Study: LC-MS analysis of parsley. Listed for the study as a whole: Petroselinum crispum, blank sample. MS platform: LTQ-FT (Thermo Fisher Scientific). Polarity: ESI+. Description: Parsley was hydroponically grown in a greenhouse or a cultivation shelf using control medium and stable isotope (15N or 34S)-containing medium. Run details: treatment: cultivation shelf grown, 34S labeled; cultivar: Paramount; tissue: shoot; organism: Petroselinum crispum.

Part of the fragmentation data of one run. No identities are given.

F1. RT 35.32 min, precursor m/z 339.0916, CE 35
| m/z | rel. int. |
|---|---|
| 321.1225 | 100 |
| 320.3876 | 45 |
| 311.1882 | 17 |
| 303.3017 | 16 |
| 295.2003 | 7 |
| 291.1679 | 17 |
| 261.0859 | 16 |
| 219.0915 | 21 |
| 177.0795 | 11 |
| 163.0069 | 19 |

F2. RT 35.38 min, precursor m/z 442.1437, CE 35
| m/z | rel. int. |
|---|---|
| 425.1689 | 9 |
| 424.1872 | 100 |

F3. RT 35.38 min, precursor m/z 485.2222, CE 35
| m/z | rel. int. |
|---|---|
| 468.4048 | 91 |
| 467.3108 | 29 |
| 339.8430 | 54 |
| 338.8668 | 100 |
| 324.0628 | 38 |
| 321.9419 | 43 |
| 320.9605 | 84 |
| 308.8487 | 58 |
| 147.9839 | 30 |
| 146.8103 | 92 |

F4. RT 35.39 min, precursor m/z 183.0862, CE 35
| m/z | rel. int. |
|---|---|
| 164.9673 | 100 |
| 146.9588 | 62 |
| 128.9805 | 11 |
| 111.0070 | 4 |
| 68.9873 | 3 |

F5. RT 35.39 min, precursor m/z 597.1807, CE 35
| m/z | rel. int. |
|---|---|
| 580.1529 | 14 |
| 579.1255 | 35 |
| 562.1122 | 32 |
| 561.1052 | 100 |
| 543.0856 | 17 |
| 526.2292 | 15 |
| 525.1640 | 30 |
| 477.0753 | 16 |
| 460.1740 | 26 |
| 459.0972 | 83 |

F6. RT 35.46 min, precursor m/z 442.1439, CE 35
| m/z | rel. int. |
|---|---|
| 425.3169 | 8 |
| 424.2498 | 100 |

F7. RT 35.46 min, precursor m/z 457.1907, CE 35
| m/z | rel. int. |
|---|---|
| 439.1630 | 100 |

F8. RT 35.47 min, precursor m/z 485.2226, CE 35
| m/z | rel. int. |
|---|---|
| 468.3453 | 100 |
| 467.1089 | 67 |
| 409.7864 | 50 |
| 377.1633 | 52 |
| 339.8828 | 60 |
| 338.8942 | 76 |
| 321.8218 | 58 |
| 320.7460 | 71 |
| 309.7283 | 38 |
| 146.8744 | 95 |

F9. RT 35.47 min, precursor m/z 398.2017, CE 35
| m/z | rel. int. |
|---|---|
| 381.0791 | 19 |
| 380.2350 | 16 |
| 379.2042 | 6 |
| 363.0284 | 12 |
| 312.8464 | 12 |
| 295.1153 | 100 |
| 258.8295 | 32 |
| 219.0841 | 22 |
| 201.1017 | 15 |
| 114.9922 | 8 |

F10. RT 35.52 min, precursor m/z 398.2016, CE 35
| m/z | rel. int. |
|---|---|
| 381.1448 | 7 |
| 380.2359 | 9 |
| 362.9506 | 6 |
| 312.7242 | 13 |
| 294.8782 | 100 |
| 258.7794 | 29 |
| 230.8759 | 5 |
| 219.2000 | 15 |
| 200.9730 | 13 |
| 114.9676 | 4 |

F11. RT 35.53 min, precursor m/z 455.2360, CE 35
| m/z | rel. int. |
|---|---|
| 439.2120 | 100 |

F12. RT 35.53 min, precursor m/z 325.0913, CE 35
| m/z | rel. int. |
|---|---|
| 307.1473 | 3 |
| 269.2456 | 20 |
| 268.1491 | 99 |
| 212.1006 | 3 |
| 162.9395 | 100 |

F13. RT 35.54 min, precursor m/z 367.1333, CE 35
| m/z | rel. int. |
|---|---|
| 349.2539 | 59 |
| 348.4077 | 43 |
| 331.3438 | 5 |
| 330.2848 | 11 |
| 323.2701 | 5 |
| 306.9250 | 5 |
| 237.0750 | 100 |

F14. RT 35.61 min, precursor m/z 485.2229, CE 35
| m/z | rel. int. |
|---|---|
| 466.1507 | 11 |
| 400.2758 | 13 |
| 353.0455 | 65 |
| 339.0646 | 98 |
| 320.8722 | 100 |
| 309.0831 | 39 |
| 305.1057 | 32 |
| 191.1020 | 16 |
| 162.9039 | 23 |
| 146.8393 | 66 |

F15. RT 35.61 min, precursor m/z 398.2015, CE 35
| m/z | rel. int. |
|---|---|
| 381.1121 | 6 |
| 380.2709 | 6 |
| 363.0102 | 9 |
| 312.9847 | 11 |
| 294.9099 | 100 |
| 294.2265 | 18 |
| 258.7592 | 31 |
| 219.1000 | 27 |
| 200.9997 | 16 |
| 114.9585 | 6 |

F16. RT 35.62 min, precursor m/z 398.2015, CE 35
| m/z | rel. int. |
|---|---|
| 383.0191 | 20 |
| 382.3207 | 7 |
| 366.1792 | 8 |
| 365.0888 | 100 |
| 347.0340 | 56 |
| 237.0529 | 26 |
| 231.0356 | 28 |
| 213.0056 | 11 |
| 163.0194 | 15 |
| 135.0304 | 52 |

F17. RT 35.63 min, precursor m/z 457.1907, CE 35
| m/z | rel. int. |
|---|---|
| 439.1654 | 100 |
| 359.3213 | 3 |
| 325.0970 | 4 |
| 144.0909 | 4 |

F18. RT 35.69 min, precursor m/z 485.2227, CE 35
| m/z | rel. int. |
|---|---|
| 467.3058 | 25 |
| 353.0109 | 31 |
| 338.8387 | 100 |
| 320.9817 | 84 |
| 320.2388 | 22 |
| 308.7439 | 51 |
| 305.0704 | 26 |
| 191.0978 | 16 |
| 162.8280 | 21 |
| 146.8784 | 77 |

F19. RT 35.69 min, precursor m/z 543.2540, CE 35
| m/z | rel. int. |
|---|---|
| 161.0900 | 100 |

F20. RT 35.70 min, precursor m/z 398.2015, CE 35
| m/z | rel. int. |
|---|---|
| 382.9807 | 19 |
| 365.0917 | 100 |
| 364.4190 | 31 |
| 346.9169 | 60 |
| 243.0455 | 8 |
| 237.1387 | 7 |
| 230.9314 | 30 |
| 213.0666 | 13 |
| 162.9565 | 8 |
| 135.0332 | 48 |

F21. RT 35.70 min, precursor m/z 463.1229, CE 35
| m/z | rel. int. |
|---|---|
| 301.0991 | 100 |

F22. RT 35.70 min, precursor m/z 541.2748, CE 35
| m/z | rel. int. |
|---|---|
| 527.1099 | 19 |
| 523.3300 | 6 |
| 522.6348 | 4 |
| 488.2884 | 5 |
| 487.5308 | 5 |
| 365.2409 | 9 |
| 363.1920 | 5 |
| 275.1371 | 6 |
| 274.1278 | 6 |
| 161.0595 | 100 |

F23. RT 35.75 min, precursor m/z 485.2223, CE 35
| m/z | rel. int. |
|---|---|
| 466.5276 | 10 |
| 338.9290 | 100 |
| 322.8142 | 12 |
| 320.9825 | 76 |
| 320.3480 | 41 |
| 308.9532 | 51 |
| 305.0439 | 31 |
| 303.0401 | 12 |
| 163.0000 | 18 |
| 146.9934 | 59 |

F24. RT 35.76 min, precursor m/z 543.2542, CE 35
| m/z | rel. int. |
|---|---|
| 160.9709 | 100 |

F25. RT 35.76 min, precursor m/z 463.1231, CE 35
| m/z | rel. int. |
|---|---|
| 301.1018 | 100 |

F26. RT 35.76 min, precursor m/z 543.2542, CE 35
| m/z | rel. int. |
|---|---|
| 162.0350 | 9 |
| 160.9895 | 100 |

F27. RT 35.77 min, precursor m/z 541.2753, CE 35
| m/z | rel. int. |
|---|---|
| 532.6441 | 8 |
| 527.8593 | 5 |
| 526.9531 | 12 |
| 523.1788 | 12 |
| 487.4323 | 15 |
| 365.1230 | 7 |
| 364.1589 | 6 |
| 363.1827 | 9 |
| 274.2427 | 7 |
| 161.0648 | 100 |

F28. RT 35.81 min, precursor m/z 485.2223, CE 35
| m/z | rel. int. |
|---|---|
| 476.8466 | 28 |
| 468.3262 | 100 |
| 450.2947 | 22 |
| 419.1911 | 23 |
| 339.8989 | 36 |
| 339.0580 | 78 |
| 320.8505 | 52 |
| 309.9601 | 19 |
| 147.8324 | 22 |
| 146.8285 | 38 |

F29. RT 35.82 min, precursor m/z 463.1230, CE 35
| m/z | rel. int. |
|---|---|
| 301.1173 | 100 |

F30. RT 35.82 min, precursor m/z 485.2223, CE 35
| m/z | rel. int. |
|---|---|
| 340.0341 | 7 |
| 338.9070 | 6 |
| 322.0352 | 3 |
| 320.9239 | 5 |
| 309.8835 | 3 |
| 161.0770 | 100 |
| 146.8326 | 4 |
| 144.0267 | 85 |
| 143.1180 | 7 |

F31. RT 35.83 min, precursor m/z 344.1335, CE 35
| m/z | rel. int. |
|---|---|
| 326.3120 | 3 |
| 309.1121 | 14 |
| 308.3669 | 5 |
| 181.9818 | 9 |
| 180.0407 | 11 |
| 164.9953 | 100 |
| 146.9389 | 68 |

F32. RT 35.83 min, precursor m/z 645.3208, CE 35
| m/z | rel. int. |
|---|---|
| 627.4634 | 30 |
| 626.3703 | 44 |
| 600.9213 | 30 |
| 598.1198 | 14 |
| 572.7050 | 29 |
| 484.9416 | 100 |
| 483.3158 | 15 |
| 482.4776 | 17 |
| 353.1309 | 13 |
| 338.8489 | 18 |

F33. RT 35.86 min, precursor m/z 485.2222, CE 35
| m/z | rel. int. |
|---|---|
| 468.2482 | 100 |
| 450.1900 | 22 |
| 339.7321 | 62 |
| 321.9575 | 32 |
| 320.8080 | 27 |
| 310.0530 | 13 |
| 306.1456 | 16 |
| 170.0692 | 11 |
| 162.8315 | 12 |
| 146.9007 | 14 |

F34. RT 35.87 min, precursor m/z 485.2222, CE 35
| m/z | rel. int. |
|---|---|
| 468.3470 | 4 |
| 340.0705 | 5 |
| 338.7051 | 4 |
| 321.9775 | 7 |
| 320.9341 | 4 |
| 310.0626 | 4 |
| 160.9885 | 100 |
| 147.1031 | 3 |
| 144.0073 | 91 |
| 143.1161 | 8 |

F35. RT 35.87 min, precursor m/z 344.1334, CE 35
| m/z | rel. int. |
|---|---|
| 308.9095 | 16 |
| 181.8972 | 11 |
| 180.0009 | 11 |
| 164.9805 | 100 |
| 146.9583 | 69 |

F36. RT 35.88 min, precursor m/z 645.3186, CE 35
| m/z | rel. int. |
|---|---|
| 627.3060 | 56 |
| 626.2663 | 68 |
| 619.4433 | 18 |
| 592.3290 | 17 |
| 485.0921 | 100 |
| 484.4904 | 30 |
| 483.2741 | 17 |
| 352.8560 | 24 |
| 338.7828 | 54 |
| 308.8553 | 16 |

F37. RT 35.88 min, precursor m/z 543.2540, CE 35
| m/z | rel. int. |
|---|---|
| 162.0639 | 10 |
| 160.9792 | 100 |

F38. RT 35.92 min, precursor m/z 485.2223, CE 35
| m/z | rel. int. |
|---|---|
| 468.2205 | 6 |
| 339.8922 | 6 |
| 338.9280 | 6 |
| 321.9062 | 6 |
| 320.9179 | 7 |
| 309.7805 | 3 |
| 161.0681 | 100 |
| 146.8888 | 4 |
| 144.0735 | 97 |
| 142.9945 | 8 |

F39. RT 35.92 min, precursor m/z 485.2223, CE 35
| m/z | rel. int. |
|---|---|
| 468.2579 | 100 |
| 450.2986 | 25 |
| 340.0209 | 12 |
| 339.0073 | 13 |
| 321.9396 | 12 |
| 321.0228 | 12 |
| 309.8311 | 16 |
| 306.0784 | 8 |
| 170.0669 | 17 |
| 162.8143 | 8 |

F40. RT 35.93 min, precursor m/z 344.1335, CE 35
| m/z | rel. int. |
|---|---|
| 309.1091 | 15 |
| 308.2839 | 4 |
| 182.0058 | 9 |
| 180.0880 | 10 |
| 164.9613 | 100 |
| 147.0488 | 68 |

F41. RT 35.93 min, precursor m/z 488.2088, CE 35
| m/z | rel. int. |
|---|---|
| 470.4472 | 6 |
| 469.3210 | 8 |
| 452.3515 | 3 |
| 359.1562 | 3 |
| 341.1136 | 8 |
| 327.1403 | 8 |
| 161.9839 | 26 |
| 160.9723 | 100 |
| 145.0679 | 24 |
| 144.0392 | 83 |

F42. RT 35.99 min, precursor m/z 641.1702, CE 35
| m/z | rel. int. |
|---|---|
| 479.0991 | 100 |
| 317.1824 | 26 |

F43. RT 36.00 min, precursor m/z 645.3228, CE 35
| m/z | rel. int. |
|---|---|
| 627.4626 | 51 |
| 625.9507 | 26 |
| 584.3022 | 29 |
| 531.4899 | 25 |
| 511.7852 | 26 |
| 485.2219 | 33 |
| 484.5857 | 45 |
| 483.0667 | 73 |
| 481.5536 | 100 |
| 318.1528 | 31 |

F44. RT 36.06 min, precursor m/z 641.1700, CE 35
| m/z | rel. int. |
|---|---|
| 479.1249 | 100 |
| 317.0787 | 29 |

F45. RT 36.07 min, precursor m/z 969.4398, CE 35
| m/z | rel. int. |
|---|---|
| 958.1577 | 26 |
| 955.9023 | 100 |
| 898.5397 | 37 |
| 848.9409 | 28 |
| 807.2941 | 49 |
| 774.5266 | 36 |
| 682.4892 | 56 |
| 495.7174 | 24 |
| 485.1963 | 25 |
| 466.1462 | 32 |

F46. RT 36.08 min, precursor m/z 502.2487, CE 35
| m/z | rel. int. |
|---|---|
| 487.8134 | 17 |
| 484.2483 | 100 |
| 458.4057 | 24 |
| 435.9149 | 20 |
| 416.1192 | 30 |
| 412.3225 | 19 |
| 410.8266 | 24 |
| 396.4658 | 20 |
| 394.3846 | 19 |
| 332.9276 | 23 |

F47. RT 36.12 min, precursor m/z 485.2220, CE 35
| m/z | rel. int. |
|---|---|
| 466.8668 | 10 |
| 339.0394 | 83 |
| 338.3936 | 17 |
| 320.8684 | 100 |
| 320.1669 | 17 |
| 308.9915 | 40 |
| 308.3109 | 11 |
| 305.0758 | 33 |
| 162.9099 | 23 |
| 146.9286 | 54 |

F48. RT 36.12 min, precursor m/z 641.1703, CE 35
| m/z | rel. int. |
|---|---|
| 479.0916 | 100 |
| 317.1381 | 28 |

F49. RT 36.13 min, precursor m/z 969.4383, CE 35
| m/z | rel. int. |
|---|---|
| 951.6393 | 31 |
| 950.5753 | 64 |
| 934.3538 | 100 |
| 830.8022 | 64 |
| 725.6057 | 43 |
| 712.1949 | 40 |
| 703.4609 | 50 |
| 665.5832 | 27 |
| 621.3266 | 44 |
| 613.7294 | 41 |

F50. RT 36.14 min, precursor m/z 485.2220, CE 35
| m/z | rel. int. |
|---|---|
| 469.3183 | 54 |
| 443.2440 | 8 |
| 339.2297 | 6 |
| 324.0764 | 7 |
| 323.0671 | 14 |
| 322.1184 | 13 |
| 305.1112 | 6 |
| 161.0654 | 100 |
| 144.0215 | 85 |
| 143.0784 | 7 |

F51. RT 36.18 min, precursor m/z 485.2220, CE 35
| m/z | rel. int. |
|---|---|
| 338.9821 | 87 |
| 338.3025 | 13 |
| 322.6827 | 13 |
| 320.9202 | 100 |
| 320.3063 | 23 |
| 308.9667 | 34 |
| 305.0084 | 34 |
| 162.9751 | 23 |
| 146.8625 | 42 |
| 144.9619 | 9 |

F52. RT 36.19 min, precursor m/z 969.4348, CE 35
| m/z | rel. int. |
|---|---|
| 951.5555 | 100 |
| 950.8823 | 44 |
| 837.1528 | 40 |
| 793.5580 | 44 |
| 722.7678 | 38 |
| 668.3530 | 31 |
| 654.9311 | 43 |
| 653.3848 | 34 |
| 576.1301 | 34 |
| 448.3814 | 35 |

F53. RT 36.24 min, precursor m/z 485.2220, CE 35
| m/z | rel. int. |
|---|---|
| 338.9993 | 83 |
| 338.3186 | 14 |
| 320.9469 | 100 |
| 320.1438 | 19 |
| 308.9925 | 45 |
| 308.1367 | 10 |
| 305.1341 | 35 |
| 162.9679 | 21 |
| 146.9366 | 54 |
| 144.9246 | 10 |

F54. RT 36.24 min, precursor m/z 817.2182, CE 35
| m/z | rel. int. |
|---|---|
| 287.0900 | 100 |

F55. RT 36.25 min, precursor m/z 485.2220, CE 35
| m/z | rel. int. |
|---|---|
| 469.3091 | 48 |
| 459.4859 | 24 |
| 340.9739 | 35 |
| 335.2642 | 65 |
| 325.3031 | 100 |
| 323.0309 | 50 |
| 321.9670 | 28 |
| 163.1446 | 22 |
| 160.9759 | 51 |
| 144.0188 | 67 |

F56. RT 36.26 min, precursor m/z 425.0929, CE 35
| m/z | rel. int. |
|---|---|
| 407.1686 | 100 |
| 406.1766 | 30 |
| 389.0521 | 44 |
| 352.1312 | 28 |
| 343.1868 | 20 |
| 337.2049 | 43 |
| 318.1735 | 26 |
| 302.1699 | 21 |
| 301.1942 | 26 |
| 278.1384 | 20 |

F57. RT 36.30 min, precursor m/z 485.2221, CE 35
| m/z | rel. int. |
|---|---|
| 477.2943 | 23 |
| 468.2299 | 100 |
| 356.2906 | 43 |
| 339.9739 | 40 |
| 339.0349 | 69 |
| 324.2722 | 36 |
| 321.9370 | 51 |
| 320.8630 | 89 |
| 308.8535 | 36 |
| 147.9880 | 28 |

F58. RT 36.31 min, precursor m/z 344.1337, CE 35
| m/z | rel. int. |
|---|---|
| 309.0261 | 17 |
| 181.9412 | 10 |
| 180.0116 | 11 |
| 164.9723 | 100 |
| 147.0645 | 73 |

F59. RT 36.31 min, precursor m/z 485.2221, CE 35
| m/z | rel. int. |
|---|---|
| 469.3403 | 19 |
| 468.6537 | 10 |
| 462.7243 | 7 |
| 443.2908 | 7 |
| 340.9301 | 11 |
| 339.9006 | 8 |
| 335.1781 | 29 |
| 325.2361 | 100 |
| 322.9698 | 10 |
| 321.9850 | 12 |

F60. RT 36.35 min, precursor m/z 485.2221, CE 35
| m/z | rel. int. |
|---|---|
| 468.2852 | 100 |
| 467.4818 | 69 |
| 450.2986 | 21 |
| 356.3713 | 35 |
| 340.0001 | 22 |
| 338.9561 | 75 |
| 335.1087 | 30 |
| 321.8526 | 34 |
| 320.9923 | 42 |
| 147.0440 | 24 |
